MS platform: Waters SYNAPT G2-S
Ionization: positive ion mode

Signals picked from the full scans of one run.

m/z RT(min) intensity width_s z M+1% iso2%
595.346 12.81 5.3e2 45 - - -
333.152 12.81 5.3e2 201 - - -
570.624 12.81 5.2e2 33 - - -
591.319 12.81 5.2e2 25 3 61 -
177.114 12.81 5.2e2 113 - - -
691.486 12.81 4.2e2 32 - - -
733.535 12.81 4.2e2 28 - - -
595.950 12.81 4.1e2 23 - - -
227.125 12.81 3.9e2 40 - - -
584.341 12.81 3.8e2 20 - - -
352.103 12.81 3.7e2 81 - - -
280.097 12.81 3.6e2 89 - - -
315.178 12.87 1.2e3 226 - - -
590.625 12.87 8.8e2 41 3 78 -
551.319 12.87 6.8e2 23 3 83 -
712.233 12.87 6.7e2 20 - - -
536.646 12.87 5.7e2 28 3 88 -
727.505 12.87 5.1e2 32 - - -
537.358 12.87 4.8e2 37 - - -
581.273 12.87 4.6e2 45 - - -
564.342 12.87 4.0e2 25 - - -
705.523 12.87 2.6e2 48 - - -
122.097 12.95 1.7e3 238 - - -
179.064 12.95 1.6e3 226 - - -
111.093 12.95 9.7e2 191 - - -
162.103 12.95 8.2e2 205 - - -
575.949 12.95 7.5e2 40 - - -
808.400 12.95 6.9e2 28 2 116 -
555.953 12.95 6.4e2 24 - - -
507.295 12.95 6.0e2 40 - - -
139.916 12.95 5.5e2 48 - - -
822.425 12.95 4.9e2 17 - - -
325.274 12.95 4.8e2 36 - - -
830.417 12.95 4.7e2 33 2 78 -
749.443 12.95 4.6e2 40 - - -
229.105 12.95 4.6e2 97 - - -
727.935 12.95 4.4e2 25 - - -
151.124 12.95 4.3e2 166 - - -
168.114 12.95 3.9e2 165 - - -
153.103 12.95 3.9e2 28 - - -
445.167 12.95 3.4e2 121 - - -
291.157 12.95 3.0e2 24 - - -
663.453 13.00 2.1e3 28 - - -
158.097 13.00 1.2e3 218 - - -
112.896 13.00 7.7e2 100 - - -
381.111 13.00 7.4e2 37 - - -
786.390 13.00 7.0e2 32 2 77 -
175.133 13.00 6.2e2 210 - - -
259.116 13.00 5.5e2 77 - - -
800.417 13.00 5.0e2 32 2 78 -
570.956 13.00 5.0e2 37 - - -
756.892 13.00 4.8e2 20 - - -
521.967 13.00 4.7e2 35 - - -
277.104 13.00 4.5e2 20 - - -
789.630 13.00 3.6e2 32 - - -
764.375 13.08 8.7e2 17 - - -
778.403 13.08 8.6e2 32 2 86 -
720.349 13.08 8.0e2 20 - - -
734.375 13.08 7.9e2 32 - - -
742.361 13.08 7.5e2 21 - - -
178.123 13.08 6.1e2 28 - - -
305.157 13.08 5.3e2 44 - - -
325.271 13.08 5.2e2 28 - - -
250.868 13.08 4.9e2 35 - - -
151.088 13.08 4.0e2 21 - - -
772.365 13.08 3.9e2 28 - - -
189.052 13.08 3.4e2 41 - - -
248.871 13.14 1.1e3 72 - - -
114.894 13.14 4.4e2 72 - - -
556.283 13.14 3.9e2 37 - - -
639.384 13.14 3.7e2 20 - - -
468.808 13.14 3.3e2 25 - - -
232.897 13.22 1.8e3 72 - - -
310.913 13.22 1.7e3 15 - - -
483.179 13.22 1.6e3 24 - - -
818.773 13.22 1.5e3 15 - - -
216.923 13.22 1.3e3 57 - - -
761.567 13.22 1.3e3 28 - - -
750.785 13.22 1.3e3 15 - - -
399.179 13.22 1.2e3 15 - - -
640.821 13.22 1.1e3 24 - - -
436.859 13.22 1.1e3 20 - - -
244.924 13.22 1.1e3 20 - - -
274.873 13.22 1.1e3 15 - - -
326.887 13.22 1.1e3 20 - - -
845.697 13.22 9.6e2 81 - - -
452.835 13.22 8.6e2 28 - - -
259.916 13.22 8.3e2 32 - - -
614.810 13.22 8.1e2 15 - - -
546.824 13.22 7.8e2 20 - - -
572.832 13.22 7.7e2 28 - - -
124.923 13.22 7.3e2 15 - - -
745.596 13.22 6.8e2 25 - - -
370.870 13.22 5.7e2 40 - - -
415.152 13.22 5.0e2 15 - - -
422.885 13.22 5.0e2 15 - - -
599.853 13.22 5.0e2 20 - - -
556.860 13.22 4.4e2 44 - - -
218.920 13.22 4.4e2 20 - - -
520.819 13.22 3.9e2 138 - - -
493.226 13.22 3.8e2 48 - - -
793.785 13.22 3.5e2 28 - - -
706.506 13.22 2.7e2 28 - - -
702.862 13.28 2.1e3 12 - - -
105.955 13.28 1.8e3 117 - - -
148.088 13.28 1.7e3 62 - - -
530.849 13.28 1.4e3 15 - - -
598.835 13.28 1.4e3 15 - - -
776.796 13.28 1.2e3 15 - - -
146.981 13.28 1.2e3 24 - - -
478.835 13.28 1.1e3 15 - - -
787.584 13.28 1.1e3 35 1 45 -
682.799 13.28 8.9e2 15 - - -
163.099 13.28 8.2e2 93 - - -
190.912 13.28 8.0e2 20 - - -
656.793 13.28 7.7e2 15 - - -
234.894 13.28 7.2e2 90 - - -
384.846 13.28 7.1e2 92 - - -
108.082 13.28 6.1e2 108 - - -
624.847 13.28 5.6e2 35 - - -
479.853 13.28 5.5e2 32 - - -
249.049 13.28 4.4e2 181 - - -
320.864 13.28 4.4e2 33 - - -
252.876 13.28 4.3e2 20 - - -
354.893 13.28 4.2e2 20 - - -
107.968 13.34 7.8e2 40 - - -
122.965 13.48 1.9e3 12 - - -
133.064 13.48 1.1e3 23 - - -
225.912 13.48 8.6e2 16 - - -
185.886 13.48 5.6e2 12 - - -
154.968 13.48 5.2e2 20 - - -
244.916 13.48 3.7e2 28 - - -
258.863 13.48 3.7e2 23 - - -
242.893 13.48 2.5e2 23 - - -
213.889 13.56 1.4e3 16 - - -
241.884 13.56 1.4e3 16 - - -
242.883 13.56 5.3e2 23 - - -
129.015 13.56 3.7e2 23 - - -
130.009 13.56 2.6e2 32 - - -
125.954 13.56 2.6e2 16 - - -
230.890 13.61 1.5e3 28 - - -
111.969 13.61 1.0e3 39 - - -
115.980 13.61 4.9e2 28 - - -
202.894 13.61 3.3e2 44 - - -
116.975 13.69 9.3e2 36 - - -
145.930 13.69 4.6e2 28 - - -
102.013 13.69 4.2e2 44 - - -
191.921 13.69 2.7e2 28 - - -
329.848 13.69 2.5e2 60 - - -
157.899 13.69 2.5e2 36 - - -
135.993 13.75 7.6e2 39 - - -
258.887 13.75 7.6e2 28 - - -
192.922 13.75 7.5e2 63 - - -
138.961 13.75 6.0e2 36 - - -
246.862 13.75 4.1e2 36 - - -
139.964 13.75 4.1e2 39 - - -
100.933 13.75 3.8e2 52 - - -
185.894 13.75 3.7e2 28 - - -
228.894 13.75 3.7e2 24 - - -
137.947 13.75 3.4e2 16 - - -
375.851 13.75 3.3e2 60 - - -
211.936 13.75 2.9e2 47 - - -
168.928 13.75 2.9e2 28 - - -
128.953 13.75 2.4e2 28 - - -
142.967 13.81 2.1e3 36 1 11 -
172.978 13.81 1.4e3 60 - - -
201.888 13.81 1.3e3 52 - - -
124.957 13.81 1.1e3 39 - - -
177.902 13.81 6.8e2 23 - - -
196.411 13.81 6.1e2 20 - - -
160.965 13.81 5.8e2 36 - - -
172.862 13.81 5.6e2 52 - - -
396.791 13.81 5.2e2 39 - - -
217.860 13.81 4.8e2 47 - - -
297.876 13.81 4.5e2 15 - - -
151.946 13.81 3.9e2 28 - - -
234.943 13.81 3.8e2 44 - - -
112.979 13.81 3.8e2 36 - - -
156.044 13.81 3.7e2 32 - - -
176.935 13.81 3.7e2 39 - - -
173.870 13.81 3.6e2 23 - - -
305.865 13.81 3.5e2 39 - - -
231.892 13.81 3.2e2 31 - - -
269.874 13.81 2.9e2 24 - - -
261.910 13.81 2.1e2 24 - - -
225.889 13.81 2.1e2 41 - - -
294.830 13.81 2.0e2 47 - - -
231.959 13.81 1.7e2 31 - - -
114.972 13.88 2.0e3 55 - - -
262.858 13.88 1.6e3 44 - - -
275.889 13.88 1.1e3 34 - - -
218.868 13.88 9.2e2 39 - - -
197.910 13.88 8.3e2 44 - - -
219.898 13.88 7.8e2 39 - - -
412.762 13.88 6.1e2 28 - - -
348.886 13.88 5.9e2 62 - - -
152.923 13.88 4.5e2 51 - - -
408.853 13.88 3.7e2 24 - - -
347.815 13.88 3.0e2 59 - - -
260.863 13.88 3.0e2 31 - - -
297.834 13.88 2.9e2 34 - - -
122.970 13.88 2.8e2 20 - - -
328.842 13.88 2.7e2 43 - - -
187.405 13.88 2.6e2 23 - - -
221.895 13.88 2.6e2 44 - - -
328.816 13.88 2.4e2 44 - - -
172.408 13.88 2.2e2 24 - - -
248.360 13.88 2.1e2 31 - - -
161.096 13.88 2.1e2 23 - - -
461.738 13.88 2.0e2 39 - - -
411.756 13.94 1.1e3 39 - - -
234.863 13.94 1.1e3 47 - - -
303.883 13.94 6.9e2 31 - - -
110.962 13.94 4.3e2 28 - - -
182.934 13.94 4.1e2 28 - - -
295.836 13.94 3.9e2 20 - - -
136.463 13.94 3.9e2 28 - - -
309.857 13.94 3.9e2 32 - - -
233.877 13.94 3.2e2 31 - - -
205.416 13.94 3.0e2 24 - - -
229.881 13.94 2.8e2 55 - - -
221.164 13.94 2.1e2 44 - - -
482.753 13.94 1.9e2 23 - - -
114.958 13.94 1.7e2 31 - - -
101.941 14.02 9.9e2 52 - - -
385.838 14.02 8.1e2 47 - - -
251.900 14.02 5.3e2 43 - - -
325.859 14.02 3.9e2 32 - - -
168.918 14.02 3.5e2 36 - - -
445.806 14.02 3.5e2 59 - - -
280.868 14.02 3.2e2 43 - - -
273.888 14.02 2.9e2 28 - - -
293.855 14.02 2.6e2 51 - - -
216.932 14.02 2.4e2 32 - - -
193.944 14.02 2.2e2 47 - - -
409.760 14.02 2.2e2 47 - - -
440.824 14.02 2.1e2 28 - - -
129.983 14.02 1.8e2 34 - - -
336.830 14.02 1.7e2 24 - - -
324.832 14.02 1.6e2 36 - - -
367.827 14.08 8.4e2 34 - - -
237.942 14.08 5.2e2 36 - - -
207.946 14.08 3.0e2 47 - - -
226.965 14.08 2.9e2 44 - - -
453.789 14.08 2.6e2 40 - - -
258.894 14.08 2.6e2 47 - - -
301.846 14.08 2.5e2 48 - - -
414.274 14.08 2.5e2 28 - - -
404.843 14.08 2.4e2 28 - - -
277.869 14.08 2.0e2 39 - - -
127.974 14.08 1.9e2 31 - - -
131.962 14.15 6.4e2 67 - - -
404.776 14.15 3.0e2 36 - - -
311.935 14.15 1.9e2 47 - - -
359.839 14.15 1.3e2 44 - - -
192.931 14.21 8.7e2 40 - - -
169.906 14.21 5.1e2 39 - - -
185.931 14.21 4.4e2 44 - - -
131.973 14.21 3.1e2 39 - - -
344.877 14.21 2.4e2 24 - - -
218.911 14.21 2.1e2 28 - - -
370.837 14.21 1.8e2 39 - - -
297.869 14.27 3.7e2 31 - - -
326.864 14.27 2.8e2 36 - - -
197.903 14.27 2.4e2 44 - - -
259.855 14.27 2.4e2 28 - - -
261.907 14.27 2.3e2 36 - - -
258.902 14.27 1.6e2 31 - - -
210.942 14.35 4.7e2 55 - - -
206.948 14.35 3.9e2 59 - - -
402.807 14.35 3.3e2 44 - - -
317.855 14.35 3.0e2 40 - - -
308.855 14.35 2.8e2 44 - - -
138.056 14.35 1.7e2 36 - - -
310.937 14.40 4.8e2 28 - - -
184.056 14.40 2.5e2 16 - - -
296.907 14.48 4.9e2 59 - - -
228.885 14.54 5.6e2 67 - - -
274.888 14.54 2.9e2 39 - - -
385.848 14.54 2.7e2 44 - - -
280.097 14.54 1.8e2 40 - - -
228.891 14.61 3.8e2 39 - - -
387.833 14.67 1.8e2 52 - - -
